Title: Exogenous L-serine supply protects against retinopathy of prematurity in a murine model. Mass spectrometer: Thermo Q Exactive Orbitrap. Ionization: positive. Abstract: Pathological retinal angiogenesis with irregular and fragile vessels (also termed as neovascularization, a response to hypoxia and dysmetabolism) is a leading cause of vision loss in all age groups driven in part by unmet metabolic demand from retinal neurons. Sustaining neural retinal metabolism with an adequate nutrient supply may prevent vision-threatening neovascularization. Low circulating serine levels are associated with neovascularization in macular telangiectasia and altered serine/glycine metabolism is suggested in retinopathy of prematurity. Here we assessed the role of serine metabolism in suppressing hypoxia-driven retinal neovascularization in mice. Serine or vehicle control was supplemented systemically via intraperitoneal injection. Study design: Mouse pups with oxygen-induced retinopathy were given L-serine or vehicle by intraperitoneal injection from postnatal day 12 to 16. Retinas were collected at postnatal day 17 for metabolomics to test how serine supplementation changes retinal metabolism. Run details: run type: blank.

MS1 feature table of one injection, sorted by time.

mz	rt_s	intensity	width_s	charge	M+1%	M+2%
103.9554	222	1.6e5	8	-	-	-
136.0212	222	1.3e5	25	-	-	-
132.1016	223	1.3e5	29	1	5	-
114.0913	224	1.0e6	502	-	-	-
192.1223	224	7.9e5	20	1	6	-
80.0499	226	2.4e5	14	1	5	-
181.0254	227	3.3e5	14	1	4	-
192.1587	231	9.8e4	28	1	12	-
100.0759	234	4.8e5	19	1	4	-
108.0557	234	6.9e4	37	-	-	-
103.9554	235	1.5e5	12	-	-	-
239.1479	242	2.4e5	31	1	10	-
298.0957	242	1.6e5	35	-	-	-
85.0764	248	1.0e5	40	-	-	-
146.1171	248	7.4e4	16	1	9	-
103.9554	250	1.6e5	28	-	-	-
109.0761	250	1.3e5	12	1	5	-
195.1220	254	5.0e5	25	-	-	-
211.0970	258	8.3e4	28	-	-	-
320.0425	258	5.7e4	20	1	13	50
105.9535	267	6.1e4	38	-	-	-
86.0605	273	1.2e5	25	1	5	-
237.9103	273	1.1e5	304	-	-	-
91.0294	277	6.1e4	659	-	-	-
123.0551	279	2.3e6	17	1	6	-
151.0960	279	4.3e5	20	1	5	-
206.1379	279	1.1e5	24	-	-	-
89.0601	279	6.3e4	22	-	-	-
168.1225	279	5.5e4	21	-	-	-
103.9554	280	1.6e5	18	-	-	-
98.0715	287	2.8e5	5	-	-	-
75.0558	287	1.0e5	5	-	-	-
73.0765	287	9.6e4	53	-	-	-
87.0557	287	5.3e4	5	-	-	-
97.0399	287	5.3e4	17	-	-	-
105.9535	288	5.6e4	5	-	-	-
105.9535	296	5.8e4	10	-	-	-
98.0715	298	7.8e5	5	-	-	-
110.0714	298	4.0e5	5	-	-	-
112.0870	298	3.5e5	5	-	-	-
97.0763	298	3.3e5	5	-	-	-
122.0712	298	3.2e5	5	-	-	-
137.0818	298	2.7e5	5	-	-	-
140.0814	298	2.2e5	5	-	-	-
101.0712	298	1.8e5	7	-	-	-
114.0662	298	1.7e5	5	-	-	-
126.0660	298	1.4e5	5	-	-	-
136.0866	298	1.3e5	5	-	-	-
84.0561	298	1.2e5	5	-	-	-
125.0820	298	1.1e5	5	-	-	-
113.0710	298	1.1e5	5	-	-	-
95.0607	298	1.1e5	5	-	-	-
109.0761	298	1.0e5	24	-	-	-
138.0659	298	9.8e4	5	-	-	-
128.0816	298	9.6e4	5	-	-	-
152.0813	298	9.5e4	5	-	-	-
117.0658	298	8.6e4	9	-	-	-
100.0508	298	8.2e4	5	-	-	-
123.0664	298	8.2e4	5	-	-	-
81.0452	298	7.9e4	620	-	-	-
154.0970	298	7.7e4	5	-	-	-
156.0762	298	7.6e4	5	-	-	-
85.0401	298	7.5e4	7	-	-	-
166.0970	298	7.2e4	43	-	-	-
149.0817	298	6.9e4	5	-	-	-
167.0922	298	6.4e4	11	-	-	-
170.0918	298	6.3e4	5	-	-	-
179.0920	298	6.2e4	5	-	-	-
153.0766	298	6.0e4	7	-	-	-
163.0972	298	5.4e4	5	-	-	-
79.0217	313	1.2e5	14	-	-	-
69.0453	316	5.4e4	12	-	-	-
103.9554	321	1.7e5	29	-	-	-
235.9121	322	5.6e5	304	-	-	-
256.2625	324	3.5e5	581	-	-	-
284.2937	324	1.6e5	549	-	-	-
105.9535	325	7.4e4	28	-	-	-
103.9554	327	1.8e5	5	-	-	-
188.0367	331	8.9e4	422	-	-	-
223.9489	332	1.9e6	13	1	4	44
227.9429	332	5.7e4	12	-	-	-
302.9162	333	1.2e6	16	1	3	51
88.0219	333	2.3e5	15	1	3	4
303.9240	333	2.2e5	11	1	6	37
182.9221	333	7.2e4	12	-	-	-
106.0864	333	6.1e4	17	-	-	-
271.9520	334	1.8e5	12	1	6	40
306.9103	334	8.1e4	16	-	-	-
103.9554	337	1.6e5	7	-	-	-
189.1227	338	1.5e5	419	-	-	-
105.9535	338	6.2e4	22	-	-	-
192.9848	340	1.7e5	12	1	5	39
239.9801	340	1.2e5	11	1	7	43
148.0963	341	2.7e5	24	1	6	-
98.0715	342	2.4e5	5	-	-	-
130.0860	348	3.8e5	17	1	5	-
183.1009	356	5.3e4	27	1	12	-
103.9553	357	1.6e5	21	-	-	-
105.9535	357	6.0e4	8	-	-	-
136.0614	368	2.9e5	22	-	-	-
268.1028	369	1.2e6	20	1	9	1
121.0395	370	7.3e5	16	1	5	-
139.0498	370	3.5e5	16	1	5	-
93.0450	370	5.9e4	15	-	-	-
111.0554	372	1.2e5	48	1	6	-
182.1897	374	1.6e5	20	1	12	-
103.9554	374	1.5e5	9	-	-	-
349.0733	381	6.3e4	186	-	-	-
98.0715	383	3.3e5	5	-	-	-
101.0711	383	2.3e5	5	-	-	-
73.0765	383	2.1e5	5	-	-	-
75.0558	383	1.3e5	5	-	-	-
112.0870	383	7.8e4	5	-	-	-
140.0815	383	7.2e4	5	-	-	-
102.0664	383	6.9e4	8	-	-	-
87.0557	383	6.5e4	5	-	-	-
105.9535	386	6.3e4	15	-	-	-
103.9554	387	1.6e5	15	-	-	-
105.9535	391	6.7e4	8	-	-	-
98.0715	400	5.6e5	6	-	-	-
101.0711	400	3.5e5	6	-	-	-
73.0765	400	3.2e5	6	-	-	-
75.0558	400	1.9e5	6	-	-	-
84.0561	400	1.6e5	6	-	-	-
112.0870	400	1.4e5	6	-	-	-
140.0815	400	1.3e5	6	-	-	-
102.0664	400	1.1e5	7	-	-	-
88.0509	400	1.0e5	195	-	-	-
87.0557	400	9.9e4	6	-	-	-
89.0713	400	7.5e4	6	-	-	-
89.0349	400	7.4e4	6	-	-	-
126.0660	400	6.8e4	6	-	-	-
137.0818	400	6.6e4	6	-	-	-
128.0817	400	6.0e4	6	-	-	-
100.0508	400	6.0e4	6	-	-	-
281.0473	404	7.7e4	187	-	-	-
130.1587	405	5.0e6	17	1	0	-
131.1621	405	4.2e5	16	1	3	-
105.9535	405	6.2e4	11	-	-	-
103.9554	413	1.6e5	23	-	-	-
103.9554	424	1.6e5	12	-	-	-
105.9535	425	6.8e4	29	-	-	-
137.0455	429	3.2e5	15	1	4	-
114.0662	429	1.9e5	16	1	3	-
150.1120	430	1.5e6	15	1	5	-
122.0810	437	1.7e6	274	1	4	-
103.9554	437	1.5e5	12	-	-	-
120.0807	440	3.6e5	16	1	7	-
166.0858	441	3.4e5	17	1	7	-
176.1129	442	8.3e4	16	-	-	-
129.1045	442	8.0e4	16	-	-	-
105.9536	442	6.1e4	11	-	-	-
98.0715	445	1.7e5	5	-	-	-
73.0765	445	1.5e5	5	-	-	-
101.0712	445	1.2e5	5	-	-	-
75.0558	445	7.7e4	5	-	-	-
103.9554	449	1.8e5	20	-	-	-
128.0704	449	6.9e4	190	-	-	-
137.0805	452	6.5e4	14	-	-	-
105.9535	453	7.5e4	18	-	-	-
84.0448	458	5.7e4	15	-	-	-
130.0496	460	1.8e5	14	1	5	-
269.0870	464	1.0e5	15	-	-	-
137.0454	467	1.2e6	17	1	4	-
190.0501	467	6.5e4	179	-	-	-
291.0689	468	5.9e5	17	1	9	1
307.0428	468	4.4e5	17	1	9	6
105.9535	468	6.0e4	6	-	-	-
98.0716	475	1.0e5	6	-	-	-
73.0766	475	9.3e4	6	-	-	-
101.0712	475	7.2e4	6	-	-	-
132.1017	482	3.0e5	18	1	6	-
105.9535	483	6.8e4	15	-	-	-
105.9535	490	6.7e4	14	-	-	-
229.0495	492	4.0e5	178	-	-	-
103.9554	492	1.7e5	34	-	-	-
103.9554	500	1.7e5	12	-	-	-
227.0783	502	5.7e4	14	1	11	-
188.0700	505	1.2e6	15	1	9	-
205.0965	505	6.6e5	15	1	10	-
146.0597	505	8.4e4	15	1	8	-
162.0756	507	2.2e5	15	1	5	-
118.0651	507	8.2e4	18	1	10	-
103.9554	508	1.5e5	8	-	-	-
207.0168	511	6.6e4	14	-	-	-
123.0916	512	7.8e4	37	-	-	-
193.0012	512	6.1e4	12	-	-	-
132.1017	513	2.4e5	19	-	-	-
86.0968	513	1.7e5	19	1	5	-
139.9876	513	9.8e4	12	-	-	-
152.0562	516	3.9e5	12	1	4	-
213.1127	516	8.3e4	14	1	10	-
105.9536	516	6.6e4	10	-	-	-
174.0381	517	1.0e5	12	-	-	-
150.0579	522	4.0e5	14	1	6	-
133.0315	522	1.4e5	12	-	-	-
156.0717	522	8.9e4	14	-	-	-
139.0498	524	1.1e6	11	1	5	-
121.0396	524	5.8e4	11	-	-	-
168.0683	526	6.0e5	403	-	-	-
